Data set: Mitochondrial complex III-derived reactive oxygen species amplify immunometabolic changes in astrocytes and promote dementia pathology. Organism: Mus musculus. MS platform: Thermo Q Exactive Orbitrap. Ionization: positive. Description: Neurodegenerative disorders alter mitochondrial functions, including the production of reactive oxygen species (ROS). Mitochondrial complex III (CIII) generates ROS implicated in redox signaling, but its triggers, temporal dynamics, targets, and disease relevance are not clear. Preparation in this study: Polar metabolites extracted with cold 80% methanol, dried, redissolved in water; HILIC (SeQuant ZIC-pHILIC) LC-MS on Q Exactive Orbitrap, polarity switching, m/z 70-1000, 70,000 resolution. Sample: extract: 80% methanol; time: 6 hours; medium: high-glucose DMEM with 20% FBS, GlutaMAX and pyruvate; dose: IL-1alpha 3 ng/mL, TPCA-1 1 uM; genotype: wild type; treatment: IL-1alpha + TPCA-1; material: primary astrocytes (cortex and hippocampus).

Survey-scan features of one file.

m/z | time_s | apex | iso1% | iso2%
298.053 | 495 | 3.4e4 | - | -
275.053 | 495 | 3.3e4 | - | -
320.142 | 496 | 2.5e5 | 21 | 14
355.111 | 496 | 1.2e5 | - | -
377.093 | 496 | 1.0e5 | 24 | -
347.171 | 496 | 3.6e4 | - | -
374.213 | 497 | 3.8e5 | 30 | 14
298.160 | 497 | 3.7e5 | 20 | 14
162.050 | 497 | 2.7e5 | 13 | -
200.076 | 497 | 2.0e5 | - | -
396.194 | 497 | 1.9e5 | 26 | 15
339.137 | 497 | 1.6e5 | 25 | -
279.058 | 497 | 1.6e5 | - | -
260.097 | 497 | 1.5e5 | - | -
222.108 | 497 | 9.4e4 | - | -
263.135 | 497 | 8.8e4 | - | -
478.185 | 497 | 8.6e4 | - | -
474.214 | 497 | 7.2e4 | 37 | -
136.042 | 497 | 5.9e4 | - | -
456.203 | 497 | 5.9e4 | 42 | -
399.145 | 497 | 5.9e4 | - | -
218.087 | 497 | 5.3e4 | - | -
351.143 | 497 | 3.2e4 | - | -
398.161 | 497 | 3.2e4 | - | -
156.102 | 499 | 2.3e5 | - | -
198.087 | 499 | 1.6e5 | - | -
96.081 | 499 | 1.0e5 | - | -
245.149 | 499 | 7.2e4 | - | -
533.227 | 499 | 3.6e4 | - | -
118.089 | 500 | 4.6e5 | 7 | 79
372.197 | 500 | 2.6e5 | 21 | 12
116.066 | 500 | 1.9e5 | - | -
192.074 | 500 | 1.4e5 | - | -
416.161 | 500 | 7.2e4 | - | -
171.089 | 500 | 6.2e4 | - | -
164.092 | 500 | 5.7e4 | - | -
119.093 | 500 | 4.9e4 | - | -
95.044 | 500 | 3.3e4 | - | -
315.139 | 501 | 2.0e5 | 18 | 12
394.179 | 501 | 1.8e5 | 23 | -
296.145 | 501 | 1.1e5 | - | -
125.025 | 501 | 6.7e4 | - | -
392.163 | 501 | 5.7e4 | - | -
318.127 | 501 | 4.6e4 | - | -
353.095 | 501 | 4.5e4 | - | -
364.119 | 501 | 4.2e4 | - | -
266.059 | 501 | 4.0e4 | - | -
104.107 | 502 | 4.1e5 | - | -
157.097 | 502 | 1.7e5 | - | -
370.181 | 502 | 1.0e5 | - | -
160.034 | 502 | 9.3e4 | - | -
337.121 | 502 | 8.2e4 | - | -
140.082 | 502 | 3.3e4 | - | -
70.065 | 504 | 2.4e5 | - | -
375.077 | 504 | 4.7e4 | - | -
145.097 | 504 | 4.0e4 | - | -
122.060 | 504 | 3.5e4 | - | -
74.096 | 505 | 2.7e5 | 6 | -
261.069 | 505 | 1.3e5 | - | -
198.061 | 505 | 9.4e4 | - | -
160.097 | 505 | 8.0e4 | - | -
165.058 | 505 | 7.7e4 | - | -
252.082 | 505 | 5.9e4 | - | -
116.077 | 505 | 5.8e4 | - | -
182.077 | 505 | 4.9e4 | - | -
242.061 | 505 | 4.7e4 | - | -
359.103 | 505 | 3.6e4 | - | -
161.117 | 505 | 3.1e4 | - | -
203.139 | 506 | 3.9e5 | 11 | -
286.033 | 506 | 7.6e4 | - | -
239.106 | 506 | 7.4e4 | - | -
168.076 | 506 | 5.3e4 | - | -
241.079 | 506 | 5.0e4 | - | -
250.050 | 506 | 4.9e4 | - | -
406.143 | 506 | 4.7e4 | - | -
138.091 | 506 | 3.4e4 | - | -
158.092 | 507 | 1.4e5 | - | -
219.097 | 507 | 1.3e5 | - | -
165.045 | 507 | 8.5e4 | - | -
243.095 | 507 | 6.8e4 | - | -
310.124 | 507 | 5.9e4 | - | -
384.161 | 507 | 4.4e4 | - | -
125.107 | 507 | 4.3e4 | - | -
308.108 | 507 | 4.2e4 | - | -
328.159 | 509 | 7.9e4 | - | -
332.106 | 509 | 7.7e4 | - | -
329.118 | 509 | 7.7e4 | - | -
364.070 | 509 | 7.0e4 | 40 | -
220.043 | 509 | 5.1e4 | - | -
151.096 | 509 | 4.7e4 | - | -
174.013 | 509 | 4.3e4 | - | -
373.082 | 509 | 4.1e4 | - | -
302.046 | 509 | 3.6e4 | - | -
309.059 | 509 | 3.5e4 | - | -
351.101 | 509 | 3.3e4 | - | -
141.066 | 510 | 2.8e5 | - | -
235.066 | 510 | 2.4e5 | 16 | 15
227.069 | 510 | 2.1e5 | - | -
185.059 | 510 | 9.8e4 | - | -
143.081 | 510 | 5.9e4 | - | -
